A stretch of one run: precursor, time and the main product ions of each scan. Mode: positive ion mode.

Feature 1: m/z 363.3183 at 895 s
77.039 ... 132, 89.058 ... 220, 133.087 ... 283, 136.059 ... 147, 136.073 ... 231, 151.095 ... 176, 152.057 ... 147, 195.121 ... 371, 213.219 ... 129, 237.877 ... 198, 251.047 ... 999, 251.070 ... 298, 252.056 ... 165, 269.070 ... 191

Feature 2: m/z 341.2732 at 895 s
123.117 ... 29, 125.098 ... 25, 134.061 ... 24, 135.078 ... 25, 211.174 ... 24, 231.923 ... 24, 269.132 ... 25, 294.240 ... 24, 305.251 ... 58, 309.186 ... 25, 309.207 ... 30, 327.214 ... 27, 339.281 ... 46, 341.270 ... 999

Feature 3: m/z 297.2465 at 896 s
91.053 ... 566, 107.093 ... 641, 133.089 ... 999, 149.099 ... 697, 161.054 ... 679, 179.142 ... 622, 189.168 ... 660, 203.879 ... 547, 213.111 ... 566, 215.109 ... 679, 249.922 ... 566, 253.255 ... 716, 278.236 ... 603, 283.256 ... 679

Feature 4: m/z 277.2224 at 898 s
95.006 ... 62, 121.033 ... 71, 128.064 ... 66, 129.074 ... 64, 133.025 ... 55, 135.119 ... 52, 149.025 ... 999, 152.062 ... 45, 154.076 ... 116, 167.036 ... 80, 173.054 ... 92, 201.045 ... 89, 219.057 ... 499, 219.079 ... 202

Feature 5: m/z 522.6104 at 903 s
133.089 ... 212, 184.076 ... 549, 203.100 ... 222, 270.309 ... 511, 283.174 ... 295, 321.819 ... 435, 327.202 ... 244, 399.793 ... 270, 439.832 ... 168, 495.838 ... 999, 496.837 ... 612, 503.137 ... 171, 506.385 ... 168, 520.317 ... 273

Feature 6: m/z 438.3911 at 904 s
89.067 ... 118, 133.086 ... 143, 141.162 ... 89, 149.023 ... 73, 151.098 ... 111, 177.113 ... 80, 177.127 ... 76, 239.148 ... 999, 240.155 ... 96, 421.328 ... 83, 421.355 ... 382, 421.384 ... 160, 422.345 ... 101, 422.362 ... 165

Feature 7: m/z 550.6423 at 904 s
133.087 ... 231, 155.102 ... 306, 177.110 ... 292, 204.093 ... 174, 297.281 ... 174, 298.349 ... 999, 299.353 ... 447, 345.081 ... 240, 414.761 ... 495, 416.116 ... 184, 428.471 ... 170, 503.032 ... 170, 533.404 ... 264, 541.947 ... 174

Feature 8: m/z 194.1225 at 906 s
89.036 ... 78, 105.070 ... 206, 105.083 ... 101, 106.084 ... 104, 107.048 ... 345, 133.065 ... 316, 133.091 ... 65, 134.070 ... 97, 135.046 ... 999, 136.047 ... 225, 141.059 ... 54, 176.074 ... 83, 192.140 ... 109, 194.124 ... 243

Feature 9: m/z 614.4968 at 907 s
89.061 ... 222, 133.085 ... 223, 171.096 ... 56, 177.116 ... 81, 221.134 ... 87, 327.200 ... 154, 353.219 ... 72, 371.233 ... 112, 415.256 ... 999, 415.281 ... 115, 416.253 ... 285, 575.957 ... 72, 597.455 ... 208, 598.457 ... 72

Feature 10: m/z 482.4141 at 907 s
89.061 ... 43, 133.085 ... 86, 134.090 ... 27, 177.113 ... 150, 223.067 ... 33, 225.043 ... 77, 239.151 ... 28, 283.120 ... 27, 283.176 ... 999, 283.203 ... 100, 284.179 ... 93, 323.827 ... 28, 465.377 ... 109, 480.519 ... 32

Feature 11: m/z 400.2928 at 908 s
107.066 ... 279, 193.196 ... 252, 199.055 ... 231, 205.026 ... 231, 211.018 ... 231, 248.233 ... 252, 261.222 ... 265, 326.247 ... 335, 359.152 ... 245, 382.285 ... 999, 383.294 ... 272, 385.084 ... 552, 398.355 ... 258, 400.287 ... 971

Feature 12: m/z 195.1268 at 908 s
81.037 ... 79, 91.055 ... 107, 103.054 ... 95, 105.067 ... 68, 106.069 ... 68, 107.049 ... 999, 107.059 ... 229, 108.054 ... 75, 122.040 ... 70, 135.044 ... 840, 136.047 ... 159, 179.138 ... 93, 193.147 ... 73, 195.128 ... 98

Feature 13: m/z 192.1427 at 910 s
89.036 ... 140, 95.087 ... 73, 103.056 ... 71, 105.071 ... 999, 107.048 ... 340, 108.906 ... 303, 118.064 ... 85, 119.087 ... 78, 121.959 ... 64, 133.065 ... 680, 134.059 ... 69, 135.045 ... 377, 160.051 ... 64, 192.142 ... 246

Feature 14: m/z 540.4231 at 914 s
177.111 ... 368, 199.135 ... 287, 205.108 ... 298, 257.251 ... 645, 327.057 ... 251, 327.205 ... 269, 328.207 ... 191, 343.123 ... 287, 355.177 ... 209, 355.202 ... 198, 359.071 ... 177, 495.392 ... 999, 496.396 ... 351, 538.595 ... 223

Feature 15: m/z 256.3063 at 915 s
84.938 ... 160, 89.061 ... 144, 90.977 ... 171, 119.075 ... 192, 133.088 ... 150, 140.067 ... 283, 144.177 ... 999, 181.164 ... 139, 197.095 ... 155, 204.978 ... 160, 212.105 ... 134, 239.166 ... 155, 241.119 ... 150, 242.082 ... 208

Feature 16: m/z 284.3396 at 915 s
83.087 ... 460, 95.087 ... 492, 101.069 ... 999, 133.088 ... 444, 133.978 ... 460, 152.063 ... 999, 198.125 ... 809, 209.161 ... 460, 217.905 ... 444, 243.177 ... 444, 251.208 ... 571, 253.911 ... 460, 256.913 ... 444, 267.119 ... 523

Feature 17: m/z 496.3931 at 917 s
113.132 ... 283, 133.087 ... 317, 205.106 ... 224, 270.316 ... 307, 283.169 ... 322, 283.177 ... 278, 288.866 ... 214, 319.806 ... 234, 399.791 ... 322, 400.786 ... 312, 401.791 ... 244, 451.364 ... 999, 452.379 ... 356, 494.576 ... 775

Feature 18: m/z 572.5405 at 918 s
89.059 ... 130, 264.272 ... 173, 265.272 ... 183, 270.282 ... 134, 282.282 ... 614, 300.289 ... 142, 314.267 ... 119, 343.130 ... 158, 371.229 ... 352, 536.509 ... 134, 553.431 ... 118, 554.430 ... 106, 554.518 ... 999, 555.518 ... 318

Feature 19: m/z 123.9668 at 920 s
78.038 ... 193, 79.045 ... 373, 80.050 ... 361, 91.054 ... 457, 93.057 ... 337, 95.045 ... 301, 95.059 ... 445, 98.948 ... 361, 106.068 ... 650, 121.087 ... 397, 121.968 ... 999, 122.084 ... 325, 122.096 ... 409

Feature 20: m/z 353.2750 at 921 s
88.113 ... 292, 101.095 ... 265, 101.118 ... 283, 103.074 ... 999, 121.088 ... 309, 133.087 ... 451, 153.068 ... 292, 153.136 ... 318, 169.044 ... 274, 175.136 ... 416, 181.161 ... 265, 195.189 ... 318, 279.161 ... 309, 351.217 ... 477

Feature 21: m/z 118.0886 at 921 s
83.931 ... 204, 86.097 ... 170, 89.026 ... 48, 100.114 ... 367, 118.086 ... 999

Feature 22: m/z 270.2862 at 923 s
100.083 ... 43, 146.099 ... 46, 156.100 ... 43, 158.154 ... 999, 176.169 ... 103, 177.111 ... 50, 190.988 ... 42, 196.127 ... 49, 196.959 ... 44, 208.102 ... 61, 216.943 ... 44, 241.989 ... 93, 250.975 ... 61, 250.991 ... 75

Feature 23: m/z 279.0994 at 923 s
121.027 ... 132, 121.036 ... 68, 141.010 ... 43, 149.024 ... 753, 150.027 ... 58, 154.080 ... 77, 154.086 ... 69, 171.035 ... 47, 173.052 ... 84, 174.055 ... 42, 183.036 ... 43, 201.038 ... 52, 219.058 ... 322, 279.095 ... 999

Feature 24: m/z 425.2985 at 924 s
117.961 ... 172, 133.086 ... 259, 149.024 ... 999, 149.038 ... 188, 149.047 ... 183, 180.916 ... 279, 191.093 ... 172, 203.124 ... 177, 239.093 ... 177, 239.154 ... 593, 352.252 ... 193, 367.355 ... 269, 423.255 ... 274, 423.275 ... 264

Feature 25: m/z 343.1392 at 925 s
89.064 ... 340, 90.987 ... 373, 123.120 ... 351, 135.105 ... 406, 149.137 ... 362, 155.047 ... 329, 191.180 ... 362, 238.055 ... 373, 240.236 ... 757, 277.216 ... 362, 301.140 ... 538, 313.035 ... 472, 323.086 ... 428, 341.270 ... 999

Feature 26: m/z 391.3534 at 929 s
89.062 ... 105, 127.156 ... 82, 136.118 ... 80, 149.024 ... 999, 150.026 ... 114, 151.097 ... 78, 167.036 ... 189, 167.055 ... 97, 195.127 ... 292, 197.056 ... 80, 224.982 ... 82, 251.049 ... 130, 269.250 ... 78, 377.331 ... 151

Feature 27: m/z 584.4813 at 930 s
89.057 ... 102, 133.101 ... 124, 177.115 ... 102, 187.104 ... 112, 190.901 ... 88, 199.133 ... 206, 283.257 ... 98, 353.224 ... 96, 365.196 ... 108, 371.229 ... 999, 372.233 ... 222, 372.283 ... 86, 567.442 ... 92, 584.477 ... 599

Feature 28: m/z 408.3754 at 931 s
89.059 ... 126, 95.084 ... 21, 133.086 ... 184, 134.096 ... 36, 151.098 ... 50, 177.110 ... 20, 195.124 ... 999, 196.127 ... 102, 199.109 ... 19, 237.125 ... 19, 239.137 ... 25, 250.180 ... 72, 391.353 ... 19, 406.288 ... 22

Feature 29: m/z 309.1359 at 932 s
89.060 ... 161, 93.069 ... 172, 94.070 ... 155, 149.021 ... 161, 159.117 ... 155, 175.126 ... 161, 198.158 ... 178, 207.217 ... 155, 219.764 ... 183, 226.086 ... 161, 251.080 ... 166, 266.114 ... 155, 270.293 ... 161, 309.132 ... 999

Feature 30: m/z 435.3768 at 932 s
98.984 ... 111, 165.012 ... 91, 193.014 ... 999, 194.021 ... 84, 211.024 ... 241, 212.027 ... 84, 239.150 ... 160, 305.143 ... 424, 323.154 ... 362, 327.040 ... 75, 327.055 ... 85, 417.110 ... 78, 421.364 ... 76, 435.376 ... 79

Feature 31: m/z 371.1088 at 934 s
227.132 ... 238, 267.003 ... 296, 268.982 ... 320, 285.010 ... 723, 286.012 ... 273, 303.033 ... 264, 355.064 ... 346, 355.076 ... 415, 368.421 ... 999, 368.432 ... 816, 369.295 ... 703, 369.413 ... 212, 369.433 ... 322, 369.438 ... 311

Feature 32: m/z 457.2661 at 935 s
83.083 ... 239, 127.112 ... 362, 131.079 ... 253, 151.021 ... 268, 223.957 ... 239, 228.193 ... 398, 237.198 ... 246, 317.977 ... 268, 345.041 ... 246, 345.117 ... 246, 345.134 ... 999, 423.121 ... 282, 423.145 ... 456, 455.221 ... 297

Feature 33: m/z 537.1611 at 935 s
223.064 ... 287, 225.044 ... 186, 225.063 ... 157, 284.999 ... 304, 285.011 ... 349, 299.071 ... 423, 327.044 ... 272, 355.070 ... 393, 356.074 ... 174, 359.065 ... 145, 371.103 ... 999, 372.100 ... 426, 479.237 ... 281, 521.300 ... 168

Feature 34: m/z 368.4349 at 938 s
98.985 ... 394, 106.022 ... 447, 115.075 ... 368, 127.073 ... 394, 151.123 ... 368, 195.097 ... 420, 198.151 ... 447, 227.129 ... 999, 277.177 ... 368, 278.073 ... 473, 309.304 ... 368, 326.155 ... 394, 350.284 ... 420, 355.088 ... 394

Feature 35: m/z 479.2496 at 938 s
88.051 ... 500, 142.163 ... 580, 225.092 ... 516, 227.196 ... 967, 281.160 ... 999, 297.228 ... 516, 341.060 ... 580, 417.236 ... 596, 425.112 ... 580, 435.381 ... 516, 439.081 ... 629, 459.309 ... 919, 465.395 ... 564, 477.398 ... 612

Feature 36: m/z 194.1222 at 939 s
89.039 ... 75, 105.066 ... 123, 107.050 ... 471, 118.043 ... 123, 133.068 ... 236, 134.072 ... 76, 135.044 ... 999, 135.064 ... 58, 136.049 ... 72, 165.041 ... 51, 167.045 ... 34, 192.102 ... 55, 192.143 ... 112, 194.120 ... 276

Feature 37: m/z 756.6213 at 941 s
259.243 ... 96, 276.269 ... 999, 277.274 ... 238, 284.266 ... 80, 294.285 ... 63, 300.290 ... 164, 558.532 ... 102, 576.537 ... 348, 577.538 ... 107, 738.593 ... 332, 738.736 ... 68, 739.577 ... 94, 739.610 ... 143, 740.597 ... 87

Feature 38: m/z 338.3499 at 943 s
81.070 ... 386, 83.084 ... 407, 93.044 ... 234, 123.117 ... 365, 143.092 ... 241, 156.136 ... 234, 254.249 ... 303, 283.114 ... 241, 303.305 ... 496, 320.309 ... 241, 321.300 ... 255, 321.334 ... 413, 322.087 ... 276, 338.345 ... 999

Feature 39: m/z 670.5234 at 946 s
79.056 ... 31, 89.059 ... 24, 133.088 ... 35, 177.105 ... 27, 221.139 ... 31, 283.263 ... 999, 283.297 ... 63, 283.305 ... 66, 283.311 ... 35, 284.269 ... 253, 284.293 ... 34, 284.318 ... 17, 653.485 ... 80, 670.514 ... 406

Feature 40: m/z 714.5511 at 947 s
89.060 ... 43, 283.267 ... 999, 284.252 ... 35, 284.269 ... 145, 284.310 ... 39, 285.272 ... 59, 313.735 ... 31, 333.148 ... 31, 353.224 ... 28, 354.779 ... 32, 465.167 ... 28, 697.509 ... 112, 702.502 ... 34, 714.546 ... 393

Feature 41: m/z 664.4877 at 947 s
87.043 ... 594, 115.071 ... 310, 115.084 ... 326, 117.092 ... 326, 203.132 ... 405, 261.166 ... 279, 262.198 ... 342, 283.261 ... 268, 284.707 ... 479, 342.748 ... 289, 377.258 ... 294, 400.790 ... 326, 470.329 ... 289, 664.479 ... 999

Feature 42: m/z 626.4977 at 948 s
117.089 ... 20, 133.085 ... 31, 265.166 ... 23, 283.264 ... 999, 283.308 ... 38, 283.333 ... 25, 284.268 ... 273, 284.302 ... 22, 371.101 ... 21, 445.107 ... 22, 609.466 ... 86, 610.464 ... 67, 611.472 ... 38, 611.491 ... 35

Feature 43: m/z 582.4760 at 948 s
89.062 ... 22, 133.088 ... 42, 209.117 ... 26, 283.196 ... 23, 283.265 ... 999, 283.300 ... 80, 284.265 ... 274, 284.304 ... 52, 371.235 ... 27, 403.080 ... 28, 415.348 ... 24, 565.433 ... 117, 566.433 ... 38, 568.451 ... 23

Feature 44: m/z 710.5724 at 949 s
149.025 ... 385, 209.221 ... 375, 233.177 ... 729, 259.246 ... 385, 272.260 ... 364, 276.266 ... 999, 277.259 ... 614, 283.268 ... 687, 290.730 ... 396, 291.215 ... 437, 295.181 ... 364, 337.268 ... 572, 496.264 ... 364, 554.773 ... 396

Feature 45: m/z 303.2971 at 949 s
90.977 ... 54, 91.059 ... 244, 112.116 ... 58, 113.060 ... 999, 113.087 ... 68, 136.061 ... 62, 136.964 ... 53, 155.089 ... 54, 161.098 ... 66, 165.096 ... 60, 198.203 ... 53, 248.882 ... 62, 279.921 ... 54, 301.166 ... 56

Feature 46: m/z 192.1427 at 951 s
90.046 ... 164, 92.050 ... 143, 103.056 ... 136, 105.045 ... 85, 105.070 ... 435, 106.063 ... 184, 107.049 ... 643, 108.054 ... 77, 108.905 ... 172, 121.104 ... 77, 133.065 ... 999, 134.066 ... 146, 135.047 ... 643, 192.143 ... 213

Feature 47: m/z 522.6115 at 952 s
177.056 ... 593, 178.058 ... 236, 233.118 ... 386, 268.303 ... 370, 269.134 ... 252, 269.148 ... 313, 270.313 ... 573, 298.355 ... 999, 299.350 ... 276, 309.279 ... 569, 493.846 ... 297, 494.859 ... 292, 495.835 ... 881, 496.826 ... 240

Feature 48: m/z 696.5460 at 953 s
87.042 ... 18, 89.060 ... 40, 133.085 ... 33, 175.130 ... 21, 291.218 ... 21, 309.230 ... 26, 309.281 ... 999, 309.335 ... 25, 309.367 ... 19, 310.283 ... 271, 311.287 ... 17, 679.503 ... 81, 679.547 ... 19, 680.501 ... 18

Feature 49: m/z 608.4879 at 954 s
89.059 ... 20, 133.086 ... 43, 177.113 ... 39, 221.140 ... 14, 309.194 ... 17, 309.227 ... 14, 309.280 ... 999, 309.325 ... 39, 310.283 ... 219, 311.289 ... 18, 439.092 ... 14, 591.449 ... 138, 592.455 ... 30, 593.457 ... 14

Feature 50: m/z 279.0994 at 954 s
95.004 ... 107, 121.023 ... 68, 121.031 ... 68, 133.019 ... 80, 139.100 ... 48, 149.025 ... 999, 167.036 ... 104, 171.038 ... 128, 173.054 ... 232, 183.052 ... 48, 184.045 ... 65, 219.059 ... 247, 220.063 ... 78, 233.069 ... 45

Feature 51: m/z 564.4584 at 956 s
97.106 ... 25, 133.087 ... 31, 177.113 ... 75, 293.179 ... 33, 309.229 ... 31, 309.279 ... 999, 309.336 ... 35, 310.284 ... 310, 310.308 ... 44, 311.276 ... 25, 547.418 ... 141, 547.430 ... 137, 548.427 ... 66, 548.452 ... 30

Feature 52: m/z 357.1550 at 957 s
91.056 ... 114, 95.101 ... 111, 107.051 ... 138, 166.067 ... 104, 182.084 ... 138, 201.862 ... 104, 238.034 ... 118, 284.254 ... 111, 312.105 ... 111, 327.047 ... 138, 327.063 ... 204, 341.072 ... 173, 342.200 ... 111, 357.158 ... 999

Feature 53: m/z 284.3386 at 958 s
89.065 ... 482, 160.086 ... 482, 163.098 ... 396, 167.087 ... 465, 168.054 ... 431, 180.108 ... 500, 204.089 ... 448, 208.889 ... 379, 219.905 ... 500, 226.894 ... 413, 231.898 ... 379, 233.890 ... 620, 248.893 ... 999, 279.893 ... 465

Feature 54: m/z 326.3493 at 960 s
103.039 ... 385, 107.082 ... 349, 114.138 ... 361, 172.086 ... 445, 179.068 ... 409, 200.863 ... 373, 219.068 ... 373, 221.888 ... 373, 234.910 ... 349, 236.056 ... 361, 239.157 ... 361, 279.276 ... 361, 309.037 ... 999, 311.310 ... 373

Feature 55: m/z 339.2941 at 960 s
93.072 ... 49, 98.075 ... 54, 102.096 ... 46, 118.942 ... 51, 133.088 ... 46, 153.130 ... 42, 165.167 ... 49, 167.142 ... 59, 177.117 ... 49, 183.139 ... 48, 195.124 ... 92, 209.066 ... 104, 236.880 ... 51, 339.291 ... 999

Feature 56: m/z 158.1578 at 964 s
77.935 ... 92, 102.101 ... 302, 123.118 ... 238, 140.155 ... 192, 145.067 ... 220, 146.980 ... 238, 158.155 ... 999

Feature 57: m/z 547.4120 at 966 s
87.045 ... 91, 117.095 ... 60, 193.014 ... 934, 194.016 ... 98, 211.025 ... 177, 234.042 ... 52, 298.346 ... 111, 305.140 ... 999, 305.177 ... 55, 306.143 ... 145, 323.147 ... 612, 323.179 ... 70, 324.149 ... 73, 346.170 ... 116

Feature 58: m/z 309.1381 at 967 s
91.056 ... 76, 99.047 ... 109, 111.082 ... 82, 123.016 ... 71, 149.025 ... 333, 153.071 ... 74, 188.111 ... 76, 209.163 ... 68, 252.180 ... 65, 253.121 ... 87, 270.072 ... 74, 271.238 ... 90, 307.111 ... 71, 309.134 ... 999

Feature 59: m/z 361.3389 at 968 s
107.966 ... 217, 155.177 ... 211, 164.077 ... 258, 188.058 ... 231, 191.034 ... 238, 215.163 ... 224, 223.043 ... 347, 258.296 ... 204, 310.026 ... 224, 327.050 ... 999, 341.069 ... 462, 344.052 ... 217, 359.129 ... 320, 359.157 ... 340

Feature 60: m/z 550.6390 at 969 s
87.043 ... 563, 193.013 ... 999, 194.012 ... 306, 194.021 ... 670, 203.128 ... 271, 211.023 ... 427, 212.032 ... 329, 298.345 ... 854, 299.346 ... 372, 305.139 ... 618, 306.146 ... 935, 323.155 ... 320, 324.151 ... 390, 399.096 ... 219
